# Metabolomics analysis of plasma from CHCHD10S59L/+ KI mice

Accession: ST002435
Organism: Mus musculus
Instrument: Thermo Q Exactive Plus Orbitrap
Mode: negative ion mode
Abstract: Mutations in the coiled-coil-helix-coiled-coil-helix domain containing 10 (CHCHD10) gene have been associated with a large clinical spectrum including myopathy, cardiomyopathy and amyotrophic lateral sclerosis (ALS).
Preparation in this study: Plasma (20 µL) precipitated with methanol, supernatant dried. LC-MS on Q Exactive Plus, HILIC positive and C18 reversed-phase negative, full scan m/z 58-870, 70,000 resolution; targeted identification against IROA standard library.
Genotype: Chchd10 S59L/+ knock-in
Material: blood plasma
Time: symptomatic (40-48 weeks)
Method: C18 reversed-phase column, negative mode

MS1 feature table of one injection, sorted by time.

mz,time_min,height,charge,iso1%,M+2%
840.313,14.39,4.1e5,1,38,-
256.156,14.39,2.3e5,-,-,-
772.326,14.39,9.0e5,1,36,-
224.129,14.39,2.5e5,1,21,-
834.297,14.39,2.3e5,-,-,-
626.322,14.39,1.9e5,-,-,-
698.321,14.39,4.5e5,1,35,-
217.952,14.39,2.3e5,-,-,-
391.289,14.40,5.9e5,-,-,-
508.341,14.40,5.9e5,1,31,-
377.273,14.40,5.5e5,-,-,-
558.334,14.40,5.2e5,-,-,-
571.371,14.40,3.5e5,-,-,-
368.318,14.40,2.0e5,-,-,-
401.310,14.41,1.9e5,1,37,-
224.185,14.41,1.6e5,-,-,-
850.547,14.42,2.0e5,1,59,-
403.164,14.42,4.7e5,1,22,-
384.162,14.42,3.5e5,-,-,-
460.200,14.42,2.6e5,-,-,-
386.195,14.42,2.1e5,-,-,-
601.444,14.43,2.9e5,1,40,-
353.164,14.43,2.5e5,1,24,-
301.239,14.43,1.7e5,-,-,-
453.179,14.43,8.2e5,1,24,-
610.391,14.43,2.4e5,1,50,-
595.426,14.43,2.4e5,1,41,-
669.432,14.43,2.3e5,1,36,-
799.389,14.43,1.7e5,1,53,-
527.183,14.43,7.1e5,1,28,-
595.171,14.43,3.8e5,1,26,-
400.156,14.43,2.8e5,-,-,-
533.456,14.43,2.6e5,-,-,-
663.414,14.43,2.4e5,1,55,-
731.402,14.43,1.9e5,1,42,-
341.270,14.43,1.9e5,-,-,-
437.201,14.43,1.6e5,1,38,-
737.419,14.43,1.5e5,-,-,-
657.141,14.44,2.4e5,-,-,-
369.214,14.44,2.0e5,1,32,-
405.160,14.44,1.8e5,-,-,-
117.918,14.44,1.1e6,-,-,-
521.166,14.44,5.3e5,1,27,-
731.147,14.44,1.6e5,-,-,-
442.167,14.45,3.7e5,1,36,-
663.158,14.45,2.7e5,-,-,-
589.154,14.45,4.9e5,-,-,-
305.249,14.45,3.6e5,-,-,-
114.989,14.46,2.2e5,-,-,-
725.130,14.46,1.6e5,1,34,-
447.333,14.46,1.5e5,-,-,-
329.249,14.47,2.4e5,1,24,-
281.143,14.49,2.3e5,-,-,-
834.296,14.51,1.5e5,-,-,-
678.436,14.51,2.3e5,1,36,-
242.176,14.51,1.7e5,-,-,-
766.309,14.52,2.1e5,-,-,-
498.931,14.52,5.9e5,-,-,-
644.852,14.53,1.8e5,-,-,-
394.333,14.53,1.7e5,-,-,-
402.895,14.53,1.8e5,-,-,-
594.379,14.54,6.2e5,-,-,-
305.249,14.54,6.4e5,1,18,-
146.960,14.55,4.9e5,-,-,-
440.890,14.55,3.0e5,-,-,-
718.857,14.55,2.3e5,-,-,-
97.930,14.55,2.2e5,-,-,-
595.382,14.55,2.2e5,-,-,-
173.925,14.55,4.4e5,-,-,-
453.272,14.55,2.5e5,1,40,-
102.956,14.59,5.2e5,-,-,-
547.182,14.59,5.6e5,1,27,-
429.180,14.59,5.0e5,1,28,33
615.170,14.59,4.8e5,-,-,-
468.183,14.59,3.4e5,-,-,-
721.463,14.59,2.0e5,1,41,-
463.217,14.59,1.7e5,-,-,-
783.434,14.59,1.6e5,1,42,-
479.195,14.59,9.1e5,1,21,-
553.199,14.59,7.3e5,1,29,-
621.187,14.59,4.2e5,1,26,-
683.158,14.59,3.5e5,-,-,-
689.175,14.59,3.1e5,1,33,-
426.172,14.59,3.1e5,1,21,-
647.458,14.59,2.9e5,1,38,-
715.446,14.59,1.9e5,1,53,-
757.162,14.59,1.9e5,-,-,-
395.230,14.59,1.6e5,1,28,-
662.424,14.59,1.6e5,1,50,-
379.180,14.59,1.5e5,-,-,-
851.421,14.59,1.5e5,-,-,-
327.255,14.60,4.9e5,1,20,-
653.475,14.60,3.0e5,1,50,-
410.177,14.60,2.7e5,1,38,-
585.487,14.60,2.6e5,1,38,-
355.265,14.60,2.4e5,1,35,-
724.442,14.60,2.4e5,1,41,-
563.506,14.60,2.0e5,-,-,-
789.450,14.60,1.9e5,1,39,-
751.145,14.60,1.8e5,1,36,-
100.925,14.61,3.8e5,-,-,-
115.907,14.61,2.3e5,-,-,-
692.452,14.63,7.2e5,1,45,11
447.349,14.65,2.0e5,1,39,-
97.930,14.67,2.2e5,-,-,-
114.933,14.67,6.9e5,-,-,-
146.960,14.67,5.3e5,-,-,-
497.142,14.67,2.2e5,-,-,-
331.265,14.68,1.8e5,1,24,-
113.023,14.68,1.5e5,-,-,-
100.932,14.69,6.1e5,-,-,-
429.155,14.69,3.3e5,-,-,-
832.536,14.69,1.6e5,-,-,-
295.175,14.69,5.0e5,-,-,-
100.925,14.69,5.0e5,1,12,-
115.907,14.69,3.1e5,-,-,-
341.180,14.69,2.0e5,-,-,-
362.171,14.69,2.0e5,-,-,-
754.489,14.70,2.2e5,1,48,-
295.185,14.70,1.7e5,-,-,-
115.887,14.72,1.5e5,-,-,-
342.873,14.73,1.8e5,-,-,-
114.989,14.73,2.0e5,-,-,-
582.379,14.77,3.5e5,-,-,-
327.255,14.77,2.1e5,1,28,-
313.239,14.79,4.0e5,1,24,-
834.553,14.80,2.5e5,1,55,-
115.887,14.80,1.5e5,-,-,-
802.562,14.80,2.4e5,-,-,-
467.287,14.81,1.8e5,1,41,-
433.334,14.84,1.7e5,-,-,-
307.265,14.84,2.0e5,1,25,-
100.932,14.85,7.1e5,-,-,-
100.925,14.85,5.2e5,-,-,-
328.904,14.85,2.6e5,-,-,-
146.997,14.85,2.3e5,-,-,-
133.923,14.85,2.1e5,-,-,-
832.608,14.85,1.9e5,-,-,-
804.576,14.85,1.5e5,-,-,-
104.953,14.86,2.1e5,-,-,-
114.933,14.87,6.2e5,-,-,-
97.930,14.87,2.4e5,-,-,-
114.989,14.87,1.8e5,-,-,-
780.827,14.88,1.5e5,-,-,-
718.857,14.90,4.1e5,-,-,-
146.960,14.91,5.5e5,-,-,-
830.593,14.91,2.3e5,-,-,-
355.322,14.92,6.5e5,1,29,-
159.946,14.94,1.5e5,-,-,-
114.933,14.95,6.0e5,-,-,-
100.925,14.95,6.1e5,-,-,-
100.932,14.96,2.5e5,-,-,-
173.925,14.97,4.6e5,-,-,-
142.928,14.97,1.6e5,-,-,-
786.844,14.98,2.9e5,-,-,-
97.930,14.98,2.2e5,-,-,-
724.874,14.98,3.2e5,-,-,-
114.933,14.99,5.7e5,-,-,-
712.840,14.99,2.2e5,-,-,-
114.989,14.99,2.1e5,-,-,-
792.861,15.00,1.5e5,-,-,-
114.933,15.01,5.6e5,-,-,-
102.956,15.03,4.9e5,-,-,-
61.987,15.03,1.9e5,-,-,-
759.178,15.04,1.8e5,-,-,-
471.201,15.04,1.7e5,-,-,-
827.165,15.04,1.6e5,-,-,-
419.240,15.04,8.0e5,1,25,5
549.198,15.04,4.5e5,-,-,-
685.173,15.04,3.2e5,-,-,-
412.193,15.04,3.1e5,1,26,-
449.295,15.04,1.7e5,1,33,-
487.227,15.05,6.6e5,1,24,-
481.210,15.05,5.3e5,1,25,-
623.202,15.05,4.0e5,1,25,-
428.188,15.05,3.2e5,1,31,-
691.190,15.05,3.0e5,1,27,-
456.219,15.05,1.9e5,1,25,-
329.270,15.05,1.8e5,-,-,-
433.191,15.05,1.8e5,1,29,-
397.245,15.05,1.5e5,-,-,-
555.215,15.05,4.6e5,1,26,-
666.455,15.05,1.6e5,1,55,-
653.302,15.06,7.2e5,-,-,-
413.223,15.06,6.6e5,1,27,6
617.185,15.06,4.8e5,1,28,-
431.195,15.06,4.6e5,-,-,-
470.198,15.06,4.4e5,-,-,-
666.061,15.06,2.9e5,1,45,15
753.161,15.06,2.8e5,1,27,-
821.149,15.06,1.6e5,1,43,-
515.122,15.08,3.1e5,-,-,-
376.297,15.09,1.5e5,-,-,-
429.214,15.09,1.7e5,1,38,-
375.294,15.10,4.7e5,-,-,-
359.190,15.10,2.6e5,1,30,-
583.110,15.10,1.5e5,-,-,-
115.932,15.12,3.8e5,-,-,-
114.989,15.12,1.8e5,-,-,-
596.394,15.13,1.7e5,1,43,-
